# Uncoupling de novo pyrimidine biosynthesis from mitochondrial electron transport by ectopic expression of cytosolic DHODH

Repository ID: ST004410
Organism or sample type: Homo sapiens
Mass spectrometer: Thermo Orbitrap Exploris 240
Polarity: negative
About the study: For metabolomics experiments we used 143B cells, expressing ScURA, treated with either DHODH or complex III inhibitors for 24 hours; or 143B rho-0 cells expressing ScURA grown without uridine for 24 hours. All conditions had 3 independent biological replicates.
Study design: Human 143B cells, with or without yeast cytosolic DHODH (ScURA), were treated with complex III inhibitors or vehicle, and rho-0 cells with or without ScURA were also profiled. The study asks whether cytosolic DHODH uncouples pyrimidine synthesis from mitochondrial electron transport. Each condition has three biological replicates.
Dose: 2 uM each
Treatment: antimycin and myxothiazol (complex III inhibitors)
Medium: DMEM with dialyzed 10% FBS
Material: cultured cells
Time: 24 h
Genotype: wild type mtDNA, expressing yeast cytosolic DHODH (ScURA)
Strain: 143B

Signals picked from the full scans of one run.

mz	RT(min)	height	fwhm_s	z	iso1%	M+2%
60.993	13.66	4.0e8	3	-	-	-
196.939	13.66	1.9e6	12	-	-	-
60.993	13.69	3.9e8	4	1	2	1
60.993	13.72	4.0e8	5	1	2	-
61.997	13.77	6.6e6	3	-	-	-
61.996	13.80	6.9e6	5	-	-	-
60.993	13.85	4.1e8	6	-	-	-
156.946	13.88	1.9e6	20	-	-	-
60.993	13.94	3.8e8	4	-	-	-
174.957	13.94	1.6e7	17	-	-	-
372.902	13.96	1.7e6	138	-	-	-
60.993	13.97	4.0e8	8	-	-	-
62.997	13.97	5.0e6	15	-	-	-
61.996	14.02	7.1e6	21	-	-	-
60.993	14.08	3.9e8	7	-	-	-
62.997	14.10	5.0e6	36	-	-	-
196.939	14.11	2.2e6	26	-	-	-
60.993	14.16	3.9e8	6	1	2	-
122.968	14.22	1.8e6	4	-	-	-
174.957	14.24	6.9e6	8	-	-	-
140.978	14.24	1.8e6	4	-	-	-
60.993	14.25	3.9e8	23	1	2	-
188.939	14.25	3.4e6	4	-	-	-
184.968	14.27	5.1e6	4	-	-	-
206.950	14.28	3.1e6	4	-	-	-
196.939	14.30	2.7e6	15	-	-	-
166.957	14.32	9.1e6	9	-	-	-
228.932	14.35	7.7e7	5	-	-	-
100.986	14.35	1.9e7	7	1	2	-
162.960	14.38	6.4e7	6	-	-	-
140.978	14.38	2.0e7	6	-	-	-
144.975	14.41	4.7e6	6	-	-	-
202.953	14.41	2.9e6	7	-	-	-
184.968	14.42	1.9e7	10	-	-	-
122.968	14.44	3.5e7	11	-	-	-
228.932	14.46	1.4e8	7	-	-	-
162.960	14.46	8.6e7	5	-	-	-
100.986	14.46	2.8e7	7	-	-	-
60.994	14.46	3.7e6	7	-	-	-
758.753	14.47	2.5e6	14	-	-	-
739.759	14.47	1.8e6	14	-	-	-
643.796	14.47	1.8e6	13	-	-	-
426.849	14.47	1.7e6	18	-	-	-
188.939	14.49	3.6e7	18	-	-	-
80.012	14.49	5.2e6	29	-	-	-
824.725	14.50	2.4e7	15	-	-	-
401.870	14.50	7.7e6	19	-	-	-
652.789	14.50	3.6e6	16	-	-	-
506.832	14.52	3.4e7	18	-	-	-
348.387	14.52	5.1e6	17	2	57	-
802.738	14.52	3.7e6	16	-	-	-
707.770	14.52	2.7e6	13	-	-	-
686.276	14.52	2.6e6	13	2	75	-
230.936	14.52	2.4e6	20	-	-	-
295.405	14.52	2.0e6	16	-	-	-
334.896	14.53	1.2e8	20	1	4	2
162.960	14.53	8.7e7	15	-	-	-
294.904	14.53	6.5e7	20	1	4	2
367.881	14.53	6.5e7	17	1	5	-
347.885	14.53	6.1e7	17	1	5	-
268.924	14.53	5.0e7	20	-	-	-
140.978	14.53	2.6e7	20	1	2	-
718.761	14.53	2.2e7	15	1	10	-
184.968	14.53	2.2e7	15	1	3	-
738.756	14.53	1.3e7	15	-	-	-
166.957	14.53	1.2e7	17	-	-	-
579.810	14.53	1.2e7	15	-	-	-
453.849	14.53	7.5e6	15	1	7	-
683.439	14.53	4.7e6	13	-	-	-
666.280	14.53	4.2e6	11	2	59	-
877.707	14.53	4.0e6	10	1	15	-
789.404	14.53	3.8e6	11	-	-	-
613.298	14.53	3.8e6	13	2	119	-
484.850	14.53	3.7e6	16	-	-	-
601.806	14.53	3.5e6	12	-	-	-
767.413	14.53	3.0e6	11	-	-	-
560.316	14.53	2.6e6	15	2	66	-
760.752	14.53	2.1e6	14	-	-	-
696.775	14.53	2.0e6	10	-	-	-
772.245	14.53	2.0e6	14	2	65	-
400.867	14.55	1.6e8	19	-	-	-
612.796	14.55	4.9e7	17	1	9	3
100.986	14.55	2.9e7	17	-	-	-
559.814	14.55	1.9e7	15	1	9	-
632.793	14.55	1.8e7	15	1	10	-
771.743	14.55	1.1e7	13	1	12	-
791.739	14.55	9.0e6	14	-	-	-
144.975	14.55	6.7e6	8	-	-	-
844.720	14.55	5.8e6	13	1	20	-
368.383	14.55	5.8e6	19	2	61	-
202.953	14.55	4.7e6	17	-	-	-
754.082	14.55	4.7e6	10	-	-	-
732.091	14.55	4.0e6	11	-	-	-
480.852	14.55	4.0e6	19	-	-	-
402.872	14.55	2.9e6	18	-	-	-
739.258	14.55	2.4e6	13	-	-	-
860.046	14.55	2.3e6	16	-	-	-
633.294	14.55	2.3e6	16	2	82	-
838.056	14.55	2.2e6	12	-	-	-
749.761	14.55	2.1e6	13	-	-	-
272.922	14.55	1.7e6	21	-	-	-
228.932	14.56	1.4e8	11	1	2	-
440.860	14.56	5.4e7	19	-	-	-
546.824	14.56	2.3e7	17	-	-	-
665.779	14.56	2.1e7	15	1	12	-
685.774	14.56	1.5e7	15	1	13	-
719.263	14.56	3.2e6	13	2	73	-
96.988	14.56	3.0e6	25	-	-	-
580.312	14.56	2.5e6	12	-	-	-
68.089	14.56	2.4e6	16	-	-	-
825.227	14.56	1.8e6	9	2	157	-
312.914	14.58	3.5e7	20	1	4	2
206.950	14.58	2.3e7	23	-	-	-
401.369	14.58	6.3e6	18	-	-	-
654.788	14.58	5.3e6	15	-	-	-
246.942	14.58	2.4e6	19	-	-	-
314.900	14.60	8.3e6	17	-	-	-
526.828	14.60	5.1e6	15	-	-	-
507.835	14.61	2.4e6	17	-	-	-
547.828	14.61	1.9e6	17	-	-	-
441.863	14.63	2.7e6	17	-	-	-
60.993	14.67	3.4e8	4	-	-	-
204.913	14.67	4.1e6	3	-	-	-
673.766	14.67	2.0e6	6	1	19	-
567.801	14.67	1.8e6	7	-	-	-
693.761	14.67	1.8e6	7	-	-	-
375.868	14.69	4.5e6	7	1	15	-
522.806	14.69	4.4e6	8	1	8	7
620.783	14.69	2.4e6	7	1	22	-
60.993	14.70	3.6e8	4	1	2	-
166.957	14.70	7.5e6	6	-	-	-
408.854	14.70	6.1e6	7	1	12	-
355.872	14.70	5.0e6	8	1	10	-
628.770	14.70	3.5e6	7	1	13	9
840.699	14.70	1.7e6	7	-	-	-
562.798	14.72	2.8e6	8	-	-	-
116.960	14.72	2.7e6	4	-	-	-
60.993	14.74	3.5e8	4	1	2	-
416.841	14.74	1.3e7	7	1	5	7
456.834	14.74	6.3e6	7	1	5	7
310.878	14.75	1.5e7	9	1	4	7
350.869	14.75	1.3e7	8	1	4	7
363.859	14.75	1.8e6	7	1	15	-
284.898	14.75	1.7e6	9	-	-	-
60.993	14.77	3.6e8	6	1	2	-
244.906	14.77	2.2e7	10	1	2	7
182.931	14.77	3.3e6	5	-	-	-
472.808	14.77	3.3e6	7	-	-	-
538.780	14.77	2.2e6	7	-	-	-
156.952	14.77	2.1e6	6	-	-	-
72.970	14.77	1.9e6	5	-	-	-
432.815	14.78	6.0e6	8	1	4	12
60.993	14.80	3.7e8	6	-	-	-
204.913	14.80	1.5e7	10	1	3	7
178.934	14.80	9.5e6	11	-	-	-
138.942	14.80	7.2e6	9	1	2	8
326.852	14.80	6.8e6	10	1	5	20
366.843	14.80	5.5e6	9	1	4	14
260.880	14.81	9.3e6	11	1	2	15
448.789	14.81	3.0e6	10	-	-	-
139.976	14.81	2.6e6	6	-	-	-
160.949	14.81	2.5e6	6	-	-	-
60.993	14.83	3.6e8	4	-	-	-
174.957	14.83	3.6e6	10	-	-	-
382.817	14.83	2.7e6	11	-	-	-
156.952	14.83	2.2e6	9	-	-	-
220.887	14.84	1.0e7	12	1	2	15
95.986	14.84	5.0e6	12	-	-	-
72.970	14.84	3.2e6	14	-	-	-
276.854	14.84	2.5e6	10	-	-	-
342.825	14.86	3.1e6	10	1	6	21
200.942	14.86	2.3e6	13	-	-	-
60.993	14.87	3.6e8	5	-	-	-
116.960	14.87	7.9e6	13	1	2	8
236.861	14.87	2.3e6	10	-	-	-
139.976	14.89	2.6e6	9	-	-	-
60.993	14.91	3.8e8	4	-	-	-
62.997	14.92	4.8e6	11	-	-	-
60.993	14.94	3.6e8	4	-	-	-
178.934	14.94	3.8e6	7	-	-	-
60.993	14.95	3.7e8	4	-	-	-
60.993	14.97	3.7e8	7	-	-	-
116.960	14.97	5.2e6	13	-	-	-
174.957	14.98	5.2e6	9	-	-	-
60.994	15.01	3.2e6	9	-	-	-
60.993	15.05	3.8e8	8	-	-	-
174.957	15.05	5.6e6	4	-	-	-
162.960	15.05	2.2e6	5	-	-	-
60.993	15.09	3.7e8	4	-	-	-
196.939	15.09	2.2e6	14	-	-	-
174.957	15.11	6.4e6	6	-	-	-
100.986	15.12	4.6e6	5	-	-	-
122.968	15.16	2.7e6	19	-	-	-
60.993	15.17	3.8e8	8	1	2	-
100.986	15.17	4.5e6	8	-	-	-
162.960	15.17	2.6e6	7	-	-	-
196.939	15.22	2.4e6	11	-	-	-
62.997	15.25	4.8e6	10	-	-	-
334.896	15.25	1.8e6	23	-	-	-
60.993	15.27	3.8e8	7	-	-	-
400.867	15.27	1.9e6	23	-	-	-
60.994	15.30	4.0e6	4	-	-	-
60.993	15.33	3.8e8	4	-	-	-
174.957	15.33	6.9e6	11	1	3	-
60.993	15.36	3.8e8	5	-	-	-
174.957	15.41	7.0e6	6	-	-	-
60.993	15.45	3.8e8	4	-	-	-
62.997	15.45	4.8e6	18	-	-	-
60.993	15.49	3.8e8	7	-	-	-
174.957	15.49	7.4e6	4	-	-	-
60.993	15.52	3.6e8	4	-	-	-
60.993	15.63	3.8e8	8	-	-	-
60.993	15.69	3.7e8	5	-	-	-
60.993	15.71	3.7e8	5	1	2	-
174.957	15.78	8.9e6	14	-	-	-
60.994	15.80	3.6e6	4	-	-	-
60.993	15.83	3.7e8	4	1	0	1
60.993	15.94	3.8e8	7	1	2	-
60.993	15.97	3.6e8	5	-	-	-
196.939	16.03	2.0e6	9	-	-	-
60.993	16.10	3.8e8	9	1	2	-
196.939	16.14	2.6e6	7	-	-	-
60.993	16.16	3.7e8	5	1	2	-
174.957	16.17	1.3e7	26	-	-	-
60.993	16.21	3.7e8	7	1	2	-
174.957	16.27	1.3e7	15	-	-	-
61.996	16.27	6.3e6	7	-	-	-
60.993	16.31	3.7e8	6	1	2	1
196.939	16.31	1.9e6	32	-	-	-
60.993	16.33	3.7e8	3	1	2	1
60.993	16.38	3.7e8	4	-	-	-
60.993	16.44	3.7e8	8	1	2	-
60.993	16.47	3.8e8	5	1	2	-
60.993	16.52	3.7e8	5	-	-	-
174.957	16.55	1.3e7	7	-	-	-
60.993	16.58	3.8e8	4	-	-	-
62.997	16.58	5.0e6	6	-	-	-
61.997	16.63	5.9e6	4	-	-	-
174.957	16.66	1.3e7	6	-	-	-
174.957	16.74	1.2e7	7	-	-	-
60.993	16.75	3.8e8	8	-	-	-
174.957	16.83	1.3e7	13	-	-	-
60.993	16.89	3.8e8	10	-	-	-
350.920	16.91	3.4e6	63	-	-	-
61.996	16.97	6.2e6	18	-	-	-
60.993	17.02	3.6e8	4	-	-	-
60.993	17.05	3.7e8	7	-	-	-
60.993	17.10	3.6e8	6	-	-	-
60.993	17.14	3.6e8	4	1	2	-
196.939	17.16	1.8e6	12	-	-	-
60.993	17.17	3.7e8	7	1	2	-
60.993	17.25	3.8e8	9	-	-	-
60.992	17.30	3.8e6	9	-	-	-
174.957	17.35	7.0e6	16	-	-	-
60.993	17.38	3.9e8	8	1	1	-
60.993	17.44	3.9e8	5	-	-	-
60.993	17.46	3.9e8	5	-	-	-
60.993	17.52	3.9e8	4	-	-	-
60.993	17.55	4.0e8	8	-	-	-
61.997	17.71	7.3e6	4	-	-	-
60.993	17.77	4.1e8	7	1	1	-
60.993	17.88	4.2e8	7	-	-	-
62.997	17.88	5.4e6	59	-	-	-
60.993	17.96	4.2e8	8	-	-	-
60.993	18.04	4.2e8	7	-	-	-
60.993	18.13	4.1e8	4	-	-	-
60.993	18.29	4.2e8	12	-	-	-
60.993	18.35	4.3e8	6	1	0	-
61.997	18.37	6.6e6	4	-	-	-
60.993	18.42	4.1e8	4	-	-	-
60.993	18.43	4.2e8	4	-	-	-
60.993	18.51	4.3e8	5	-	-	-
60.993	18.55	4.2e8	4	-	-	-
60.993	18.58	4.3e8	4	-	-	-
60.993	18.61	4.1e8	4	-	-	-
60.993	18.66	4.3e8	6	1	0	-
61.997	18.66	6.8e6	4	-	-	-
60.993	18.74	4.3e8	5	-	-	-
60.993	18.77	4.3e8	5	1	0	-
60.993	18.79	4.2e8	4	1	0	-
61.997	18.79	6.4e6	4	-	-	-
60.993	18.85	4.4e8	4	-	-	-
60.993	18.88	4.4e8	8	-	-	-
60.993	18.93	4.3e8	6	-	-	-
60.993	19.00	4.3e8	4	1	2	-
60.993	19.03	4.4e8	8	1	2	-
60.993	19.14	4.4e8	8	1	0	-
61.997	19.18	6.2e6	4	-	-	-
60.993	19.19	4.3e8	6	1	0	-
60.993	19.22	4.3e8	3	-	-	-
60.993	19.27	4.3e8	4	-	-	-
60.993	19.30	4.4e8	7	-	-	-
60.993	19.35	4.3e8	4	1	2	-
61.997	19.45	7.4e6	4	-	-	-
60.992	19.47	4.4e6	15	-	-	-
60.993	19.53	4.5e8	7	1	2	-
60.993	19.58	4.3e8	6	1	2	-
60.993	19.65	4.3e8	6	1	0	-
60.993	19.66	4.4e8	5	1	0	-
60.993	19.70	4.4e8	6	-	-	-
60.993	19.78	4.3e8	7	1	2	1
60.993	19.81	4.2e8	7	1	2	-
60.993	19.94	4.3e8	10	-	-	-
60.994	19.99	3.7e6	7	-	-	-
60.993	20.05	4.4e8	4	1	2	1
60.993	20.12	4.3e8	4	1	2	1
60.993	20.25	4.3e8	10	1	2	-
60.993	20.35	4.3e8	8	-	-	-
62.997	20.44	5.4e6	4	-	-	-
61.997	20.46	6.1e6	4	-	-	-
60.993	20.52	4.2e8	5	1	2	-
61.996	20.56	7.2e6	8	-	-	-
60.993	20.57	4.4e8	7	1	2	1
60.993	20.64	4.2e8	4	-	-	-
60.993	20.70	4.3e8	6	1	2	-
60.993	20.77	4.3e8	4	1	2	-
60.993	20.82	4.3e8	7	-	-	-
61.997	20.88	6.5e6	3	-	-	-
60.993	20.90	4.2e8	4	1	0	-
60.993	20.96	4.4e8	6	1	2	-
60.993	20.99	4.3e8	7	1	2	-
60.993	21.11	4.3e8	7	-	-	-
60.994	21.16	3.7e6	12	-	-	-
60.993	21.19	4.3e8	13	1	2	1
61.997	21.24	6.7e6	3	-	-	-
62.997	21.37	5.6e6	16	-	-	-
60.993	21.38	4.3e8	15	-	-	-
61.996	21.46	7.3e6	16	-	-	-
60.993	21.51	4.4e8	5	-	-	-
62.997	21.56	5.2e6	7	-	-	-
61.996	21.58	7.2e6	8	-	-	-
61.988	21.61	3.0e6	127	-	-	-
62.997	21.63	5.3e6	7	-	-	-
61.997	21.64	6.7e6	5	-	-	-
60.994	21.66	4.1e6	11	-	-	-
60.993	21.71	4.2e8	5	1	2	-
60.993	21.74	4.4e8	13	1	2	-
60.993	21.77	4.3e8	4	1	2	-
60.993	21.87	4.3e8	4	-	-	-
60.993	21.88	4.2e8	4	1	2	1
60.993	21.93	4.2e8	3	1	2	-
60.993	21.95	4.3e8	6	1	2	-
60.993	21.98	4.3e8	4	1	2	-
60.993	22.01	4.4e8	5	-	-	-
60.993	22.06	4.2e8	4	-	-	-
60.993	22.16	4.3e8	6	1	2	1
60.993	22.20	4.2e8	5	1	2	-
60.993	22.24	4.2e8	4	1	2	-
60.993	22.32	4.2e8	11	-	-	-
62.997	22.35	5.1e6	7	-	-	-
60.993	22.45	4.3e8	10	-	-	-
101.061	22.46	1.8e6	277	-	-	-
60.993	22.53	4.2e8	5	1	2	1
60.993	22.57	4.1e8	4	1	2	-
60.993	22.62	4.3e8	7	-	-	-
60.993	22.69	4.3e8	4	-	-	-
60.993	22.74	4.2e8	5	-	-	-
60.993	22.78	4.2e8	10	-	-	-
60.994	22.82	4.0e6	18	-	-	-
60.993	22.96	4.3e8	9	1	2	-
